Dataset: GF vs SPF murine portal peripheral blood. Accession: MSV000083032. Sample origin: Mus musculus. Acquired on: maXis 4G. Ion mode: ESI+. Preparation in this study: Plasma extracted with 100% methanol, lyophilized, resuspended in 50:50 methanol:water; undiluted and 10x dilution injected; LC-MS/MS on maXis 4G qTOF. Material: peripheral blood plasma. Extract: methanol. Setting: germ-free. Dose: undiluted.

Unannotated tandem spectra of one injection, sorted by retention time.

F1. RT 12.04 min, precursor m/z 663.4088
strong (>30%): 663.4073
medium (5-30%): 607.3404 477.2094
weak (<5%): 244.9976 609.4203 370.3699 495.2668 309.1005 426.0736 162.9082 383.1651 135.0670 250.0489 335.2564 90.9799 411.1583 158.9364 282.2729 526.8871 121.0700 578.5801 185.0786 357.1653 111.1167 209.0850 383.9402 343.8314 369.3453

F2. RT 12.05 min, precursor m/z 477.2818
strong (>30%): 477.2809
medium (5-30%): 123.0418 363.1821 153.0026 475.3959 142.0254 432.1290 182.1525 252.8280 105.0699 137.0131 193.0291 256.8809 308.1220 309.1338 428.8398 431.9763 139.1093 155.0283 321.1003 223.0027 325.0851 184.8958 251.0496 292.9208 307.1124 445.3344 272.1289

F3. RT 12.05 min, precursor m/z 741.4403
strong (>30%): 741.4441
medium (5-30%): 299.0636 739.6183 309.2930 251.1246 320.0068 369.0785 164.9280 253.0257 235.0533 315.1487 466.1284 481.1816 720.0674 359.0179 184.0735 221.1229 367.1827 720.2143 316.1866 434.9579 80.9520 139.0712 209.0809 216.0631 400.1602 605.8809 698.1429

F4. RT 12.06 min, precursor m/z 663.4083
strong (>30%): 663.4073
medium (5-30%): 264.2711 607.3406 608.3428 296.2975 265.2738
weak (<5%): 80.9531 265.0962 383.2417 391.3091 660.3601 123.0408 162.9946 228.0867 369.3596 467.1745 661.4456 117.9745 217.0083 327.1854 609.1951 195.0975 579.0685 618.1760 173.1336 417.2288 121.1027 273.0177

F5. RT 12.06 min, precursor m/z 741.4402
strong (>30%): 741.4379
medium (5-30%): 184.0736 123.0420 737.5151 383.3250 146.9410 299.0643 222.9883 398.1198 243.0953 180.9289 183.0574 430.0871 109.0693 240.8694 335.8087 453.4044 148.9899 293.1996 328.1104 359.0295 139.0780 155.0674 271.1105 315.0647 239.0606 305.0930 165.0189

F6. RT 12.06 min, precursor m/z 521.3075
strong (>30%): 521.3062
medium (5-30%): 75.0467 419.3170 138.0702 151.0644 463.2766 217.0912 311.0842 362.2478 162.9809 229.0834 323.1592 127.1473 316.7631 482.7726 133.0991 238.0936 170.0661 283.1949 321.0464 503.2177 177.0861 223.0973 117.9590 184.0713 197.1145 482.8238 519.3729

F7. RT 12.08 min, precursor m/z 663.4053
strong (>30%): 663.4125
medium (5-30%): 607.3496 660.5405 486.7744 568.0646 211.1328 311.1938 287.2703 609.3823 83.0851 220.9909 221.1146 472.4327 154.0578 239.1269 321.1797 323.1860 395.8056 99.1195 264.2620 349.1254 661.4322 123.0408 385.3730 484.8361 82.9414 309.0311 137.0085

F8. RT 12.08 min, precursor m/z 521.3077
strong (>30%): 521.3105
medium (5-30%): 299.0557 268.2554 127.1112 482.2592 132.9792 350.7856 463.4142 199.0023
weak (<5%): 191.1107 196.0081 185.0561 123.0833 172.0368 282.0507 308.9521 483.2659 519.3970 200.9694 310.9076 329.1981 80.9504 245.1741 402.0849 208.8921 285.0757 469.3305 493.6884

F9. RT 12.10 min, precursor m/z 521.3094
strong (>30%): 521.3102
medium (5-30%): 184.0772 443.2565 381.2549 208.1295 156.8851 254.2496 519.5564 118.0914 282.8927 499.9307 123.0417 385.7230 109.1013 377.3045 75.0452 85.0327 377.2158 109.0660 173.0739 195.0735 281.0492 503.0997 119.9574 502.9008 231.0542 379.7420 475.1945

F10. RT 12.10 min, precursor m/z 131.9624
strong (>30%): 121.9658
medium (5-30%): 131.9624 97.0091 89.0031 88.0041 109.0221 103.9569 115.9623 120.0245 107.0133 86.0941 120.9645 122.9665 101.0119
weak (<5%): 98.9986 78.9994 79.9969 98.0058 121.9387 109.1410 119.9586 82.9284 118.9628 106.0133

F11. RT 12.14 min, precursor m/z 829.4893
strong (>30%): 184.0734 829.4869
medium (5-30%): 827.7079 186.0756 185.0737 533.3479 133.0841 240.1260 191.1455 534.8845 804.4797 99.0452 135.0796 231.1447 509.8287 787.2482 425.2126 243.1206 517.2372 738.3961 132.9870 696.0324 257.1483 728.8421 149.1313 294.1458 300.7599 146.1257

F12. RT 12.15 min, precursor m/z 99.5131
strong (>30%): 97.0098 88.0049 98.0065
medium (5-30%): 89.0006 79.0004 93.0006

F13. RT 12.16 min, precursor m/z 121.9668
strong (>30%): 121.9679
medium (5-30%): 99.9469 116.9726 79.0545 120.0161 94.0680

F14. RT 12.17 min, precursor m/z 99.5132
strong (>30%): 97.0097 88.0055 98.0085
medium (5-30%): 78.9985 79.9991 83.9975 89.0050 91.9631 84.9950 96.0090
weak (<5%): 97.1329

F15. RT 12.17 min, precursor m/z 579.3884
strong (>30%): 579.3903
medium (5-30%): 577.3651 467.2677 383.7590 576.3805 214.1574 369.7845 561.4996 445.3278 280.8089 282.2049 527.4836 577.5084 165.0950 330.9664 349.1716 209.0745 496.7749 296.2626 184.9881 195.0985 255.1282 321.1330 341.3174 80.9484 468.2683 282.1692 101.0587

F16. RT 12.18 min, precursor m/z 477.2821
strong (>30%): 477.2841
medium (5-30%): 445.3260 363.1883 210.0451 422.3096 331.1489 251.0473 277.0978 436.3237 152.0877 127.0082 253.9523 124.0838 179.0011 125.0200 394.8811 197.0758 194.1217 437.9704 475.4133 137.0589 183.1028 205.1116 199.9884 206.0862 306.8727 398.0609 474.7625

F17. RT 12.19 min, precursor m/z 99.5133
strong (>30%): 97.0097 88.0050 79.0008 98.0085
medium (5-30%): 89.0037 88.0638 88.0964 92.9992 83.9986 97.9514

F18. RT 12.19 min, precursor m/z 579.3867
strong (>30%): 579.3879 577.3640
medium (5-30%): 311.0857 200.0298 577.4432 561.6082 134.9631 227.8758 329.1602 80.9480 184.9518 273.2509 461.3559 530.7411 205.1057 478.2606 576.3807 250.9577 479.3516 163.0836 227.1281 125.0942 89.0665 99.1138 182.9969 261.1481 307.9561 185.8882

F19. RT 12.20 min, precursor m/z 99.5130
strong (>30%): 97.0102 98.0079 88.0055
medium (5-30%): 89.0021 79.9966
weak (<5%): 84.9961 78.9963 91.0087

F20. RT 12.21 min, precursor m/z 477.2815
strong (>30%): 477.2805
medium (5-30%): 80.9513 82.9467 252.9141 311.1450 381.2529 195.0374 109.0996 171.0175 138.0105 121.0157 123.1172 100.0491 239.1103 267.1197 316.0127 361.0593 86.0956 179.0054 221.1187 255.1209 434.3022 457.3817
weak (<5%): 136.9921 184.0692 465.0720 364.1483 441.4340

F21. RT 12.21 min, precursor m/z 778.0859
strong (>30%): 184.0744 693.9846
medium (5-30%): 775.5553 125.0000 299.0645 778.0869 737.0546 225.9324 243.9431 744.9372 776.5786 756.5493 281.1294 244.9279 297.9317 192.9981 201.0139 736.0342 774.5634 285.0213 762.9179 278.9955 385.1864 341.0131 253.9861 753.4854 121.1025 144.0143

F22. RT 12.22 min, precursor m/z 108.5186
strong (>30%): 88.0050 96.0077 97.0088 98.0182 76.9427 80.9394
medium (5-30%): 87.0028

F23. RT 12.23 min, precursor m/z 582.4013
strong (>30%): 582.3992
medium (5-30%): 184.0695 451.2515 580.2565 580.3544 294.2066 179.0376 269.1566 504.0185 296.1496 323.1151 426.0614 140.9828 269.0296 179.0698 191.8985 290.1568 215.1766 308.1919 579.3154 177.0871 353.1252 115.9701 215.0197 579.3853 89.0667 255.0533 210.0823

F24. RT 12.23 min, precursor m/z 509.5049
strong (>30%): 282.2783 254.2471 509.5034 299.3086 253.2677
medium (5-30%): 283.2742 507.2899 193.0847 232.9523 255.2445 506.3711 123.0795 123.1182 495.0031 341.1583 357.8004 282.1471 155.0378 271.2734 312.9851 431.2262 100.0877 153.0491 342.7685 111.1157 162.9045 267.1216 299.1500

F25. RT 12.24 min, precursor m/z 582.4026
strong (>30%): 582.4016
medium (5-30%): 214.1526 311.1487 184.0757 143.1082 209.0745 174.0906 451.2800 179.1074 580.3792 144.9807 117.9666 281.1750 318.2518 333.1207 133.0838 579.3439 580.3256 141.1609 157.0836 335.9470 172.9844 209.0232 281.2702 294.1356 507.3627 517.1345
weak (<5%): 271.1141

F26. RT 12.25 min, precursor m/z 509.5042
strong (>30%): 282.2779 254.2500 509.5099 253.2643 283.2760 271.2798
medium (5-30%): 193.0795 402.1820 333.9893 255.2476 299.3066 335.1991 185.0284 353.7943 416.3640 217.0462 209.0777 425.1584 226.2191 429.0778 266.1097 224.1318 237.0077 285.1388 311.3282 482.7269 208.9182 393.9604

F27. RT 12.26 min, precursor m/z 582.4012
strong (>30%): 582.4028
medium (5-30%): 159.1160 114.0641 579.3686 503.0692 580.4048 277.1411 268.0422 534.9933 101.0714 111.1165 193.1171 431.1842 217.8819 357.1492 160.1259 169.0790 323.1508 173.1772 271.1484 388.1630 252.1326 357.0215 153.0880 164.0821 416.7300 574.3757 579.6510

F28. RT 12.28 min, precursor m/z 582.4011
strong (>30%): 396.1822 425.8033 579.4067 561.4498 254.1069 97.0671 313.1988 413.1566 170.9629 207.2062 233.1799 283.1570 284.8109 135.0799 359.0807 419.3457 573.1974 283.2621 509.8708 580.2239 159.0476 163.0817 298.1044 396.9576 191.1417 253.1097 282.2858 308.9925

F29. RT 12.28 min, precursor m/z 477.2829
strong (>30%): 477.2840
medium (5-30%): 475.3901 80.9479 184.9822 211.0940 444.2490 475.2314 221.1099 361.1540 363.1741 433.2706 347.2823 435.3633 141.0932 209.0833 445.3164 223.1014 321.1041 333.0521 419.2191 447.0560 268.7703 398.3364 183.1013 203.0209 219.0126 260.9478 97.0676

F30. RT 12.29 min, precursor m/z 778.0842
strong (>30%): 184.0733 693.9913 736.0293
medium (5-30%): 774.5552 694.9996 778.0879 756.5346 216.9633 393.2912 111.1236 683.1788 363.1795 93.0162 161.9461 169.0094 562.3461 653.9962 286.1712 329.1632 117.0933 712.0043 737.0295 113.0587 162.1074 184.0502 227.1231 238.0263 345.7696

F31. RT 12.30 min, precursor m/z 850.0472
strong (>30%): 808.0035
medium (5-30%): 850.0436 809.0085 184.0738 355.0669 227.9249 655.9947 320.9214 583.9670 676.0073 554.0567
weak (<5%): 247.9372 337.1167 808.0723 236.9613 481.0134 299.9269 248.9192 371.0958 319.9348 154.0444 211.9469 523.9639 709.5640 145.0976 730.2223 810.5321 246.9188

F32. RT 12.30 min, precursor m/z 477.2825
strong (>30%): 477.2813
medium (5-30%): 475.4066 475.3036 303.9268 210.0834 252.0803 455.1480 346.1719 167.0486 193.0891 98.9231 197.0762 391.2982 139.0195 365.1315 153.0029 268.9724 316.8834 446.7716 99.0830 165.1630 212.0268 293.1519 435.8108 118.9954 475.2453 82.9469 157.0813

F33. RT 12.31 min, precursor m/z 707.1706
strong (>30%): 707.1686 579.9797
medium (5-30%): 129.0496 297.1998 704.5690 161.1189 433.0805 137.0623 345.1519 327.1778 441.0764 562.3513 705.4320 271.1214 336.3203 366.2014 371.1006 205.2015 622.0203 659.3986 215.0318 184.0775 189.0971 197.0784 450.9817 463.2949 195.0940 232.0646

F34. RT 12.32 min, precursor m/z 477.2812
strong (>30%): 477.2784
medium (5-30%): 115.0762 137.0069 337.1312 153.0052 207.0116 95.0880 327.0715 475.1264 409.3113 133.0888 151.1488 155.0363 268.9944 421.2059 101.0594 145.1069 197.0570 203.9869 433.2659 139.0053 223.0965 291.1663 121.0155 174.0000 184.8897 389.2039 391.2983

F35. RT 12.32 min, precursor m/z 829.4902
strong (>30%): 184.0721
medium (5-30%): 829.4927 185.0756 211.1077 743.5295 97.0691 139.0769 578.3265 683.9062 601.4719 783.8403
weak (<5%): 248.9165 374.1262 99.0805 256.8044 262.1623 277.1338 179.1088 186.0793 189.1674 321.3091 580.2914 746.5234 827.4805 161.0570 389.2613 177.0911 231.0519

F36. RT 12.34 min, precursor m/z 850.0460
strong (>30%): 807.9932
medium (5-30%): 850.0463 809.0097 184.0741 675.9841 543.9602 355.0731 285.0170 225.9456 809.9910 227.9275 486.3357
weak (<5%): 149.0455 193.8817 807.7008 101.0523 255.1223 234.9650 123.1150 267.0006 319.9336 695.9835 85.0271 462.0549 533.2410 546.3102 829.4653 183.0663

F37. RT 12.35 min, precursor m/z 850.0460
strong (>30%): 808.0023
medium (5-30%): 809.0007 850.0422 212.9140 248.9157 205.9257 543.9563 232.9184
weak (<5%): 175.9920 655.9631 191.9540 299.0595 809.9901 207.0324 675.9836 243.9433 239.0977 227.9290 802.1760 304.9509 441.2366 827.4002 266.0294 359.9412 805.6724 223.0623 657.9810 708.1716

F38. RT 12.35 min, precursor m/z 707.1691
strong (>30%): 707.1689
medium (5-30%): 281.0540 299.0739 225.0410
weak (<5%): 227.0411 357.0663 361.0276 223.0632 372.1121 579.9857 287.0076 206.9088 207.0338 268.9983 225.9283 236.9974 239.0944 301.0654 356.0790 437.3118 102.0575 285.0172 189.1648 637.5408 653.4052 111.1143 197.1172 226.9788

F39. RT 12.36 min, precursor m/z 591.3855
strong (>30%): 591.3889 479.2736
medium (5-30%): 589.3859 310.3073 181.1215 416.0074 83.0866 274.0469 283.1631 137.0596 480.2708 257.1032 218.8723 80.9479 284.0229 366.1166 239.9910 207.0342 137.0988 169.0083 241.0356 266.2841 562.4212 462.6726 532.4367 123.1203 317.1723 257.1362

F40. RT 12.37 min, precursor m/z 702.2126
strong (>30%): 371.1007 355.0691 299.0634 445.1173 285.0099 223.0658 225.0436 429.0895 372.1015 356.0681
medium (5-30%): 184.0727 267.0000 207.0314 359.0287 297.0857 281.0519 167.0553 300.0630 373.0981 149.0439 446.1205 447.1300 357.0744 698.4128 430.0907 699.4142 301.0576 265.0199

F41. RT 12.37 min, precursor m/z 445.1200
strong (>30%): 359.0282 429.0884 360.0340 285.0104 225.0411 361.0273 443.2186 341.0225 342.9996
medium (5-30%): 148.0658 443.2998 149.0463 300.0576 167.0578 319.2059 168.0550 205.9946 86.1005 147.0665 209.0110 248.9854 207.0700 224.9070 383.9688 115.9682 194.0127 172.0870 302.7964

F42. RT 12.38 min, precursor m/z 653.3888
strong (>30%): 653.3906
medium (5-30%): 226.0461 109.1031
weak (<5%): 101.0619 167.0594 123.0830 482.4244 650.4219 284.8212 482.3839 593.2969 123.0422 499.2562 436.3401 635.6486 153.0067 594.7368 183.0726 419.1882 221.1170 235.1273 245.8880 429.0870 502.0269 125.0025 292.1683 299.0580 516.0090

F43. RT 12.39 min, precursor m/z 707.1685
strong (>30%): 707.1687
weak (<5%): 225.0397 223.0651 372.1004 357.0647 447.1126 299.0616 430.0866 356.0707 446.1221 431.0836 373.0934 705.4724 359.0327 239.0996 622.0219 343.0194 224.0654 298.0846 371.1023 429.0878 227.0454 283.0609 149.0511 285.0162 99.0485 300.0600 445.1218

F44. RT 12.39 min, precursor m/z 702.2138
strong (>30%): 184.0732 371.1008 355.0715 297.0799 266.9994 429.0900 445.1269 223.0658 356.0712 372.1008 225.0486 299.0647
medium (5-30%): 373.1010 430.0891 285.0101 301.0569 359.0284 341.0198 431.0944 283.0453 699.4402 446.1335 282.0515 360.0281 698.4179 357.0731 503.1019 281.0505

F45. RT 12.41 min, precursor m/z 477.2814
strong (>30%): 477.2806
medium (5-30%): 475.4023 171.0287 475.2296 206.1058 157.0055 251.0481 433.8133 445.3161 176.9845 307.1127 137.0055
weak (<5%): 171.0181 181.1329 237.1208 474.3910 111.0476 157.1359 229.0084 373.2398 101.0729 111.0828 123.1152 139.1121 404.1347 89.0604 331.1879 421.2227

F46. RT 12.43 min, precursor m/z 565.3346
strong (>30%): 565.3363
medium (5-30%): 282.2769
weak (<5%): 249.1139 293.1365 310.9009 307.2375 308.2958 137.0099 500.7548 123.0834 547.5222 141.0422 151.0699 562.8467 137.1252 139.1122 167.1063 529.4921 473.7205 309.2786 125.0480 133.0881 205.1186 228.0898 280.2687 437.1967 538.6655 135.0007

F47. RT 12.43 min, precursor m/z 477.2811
strong (>30%): 477.2806
medium (5-30%): 178.0966 475.3680 121.0168 475.4003 137.0114 261.1121 399.8360 123.0480 179.0691 311.1798 475.3344 475.4463 147.0791 200.8601 247.0941 432.3966
weak (<5%): 251.0442 363.1736 446.8156 153.0012 249.1097 440.1453 192.9936 224.1184 228.0976 230.0508 418.1873

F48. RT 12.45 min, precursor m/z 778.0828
strong (>30%): 184.0725 693.9883 736.0360
medium (5-30%): 185.0728 223.1313 371.1050 319.2352 694.9929 469.9824 271.1194 737.0258 216.1652 486.6826 533.0671 126.0230 425.1993 755.0206 253.0418 393.1630 482.1187 113.0609 149.0827 341.0219 437.2121 220.9917 234.9676 318.2448 113.0029

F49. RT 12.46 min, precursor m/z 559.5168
strong (>30%): 559.5157
weak (<5%): 318.8409 176.0712 557.2428 80.9472 527.4183 375.0420 460.3975 327.1683 233.1473 253.1481 333.2827 99.0488 196.0639 223.1856 444.3406 495.9897 271.1137 117.9612 187.0353 231.0687 556.3495 216.0295 273.8369 312.1485 552.2213 335.1568 447.7640

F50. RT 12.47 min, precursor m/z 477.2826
strong (>30%): 477.2840
medium (5-30%): 475.4098 267.1212 137.0149 306.6727 262.8580 446.3109 97.0667 333.1949 253.1027 153.0080 137.1322 165.0179 307.1866 323.1519 454.0130 137.8447 190.9986 99.0459 209.1129 223.1180 418.7834 434.7593 123.0814 124.0844 311.1133 475.2965 220.1428

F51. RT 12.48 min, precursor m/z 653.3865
strong (>30%): 653.3864
medium (5-30%): 281.0500 223.0649 634.6385 266.2804 284.2920 555.5303 635.6555 433.1886 313.1328 271.1559
weak (<5%): 302.3097 184.9874 490.4769 369.3487 316.1853 95.0864 214.0844 227.1022 153.0038 328.7998 226.0448 228.0961 282.2998 258.0618 406.8937 224.1393 388.2142
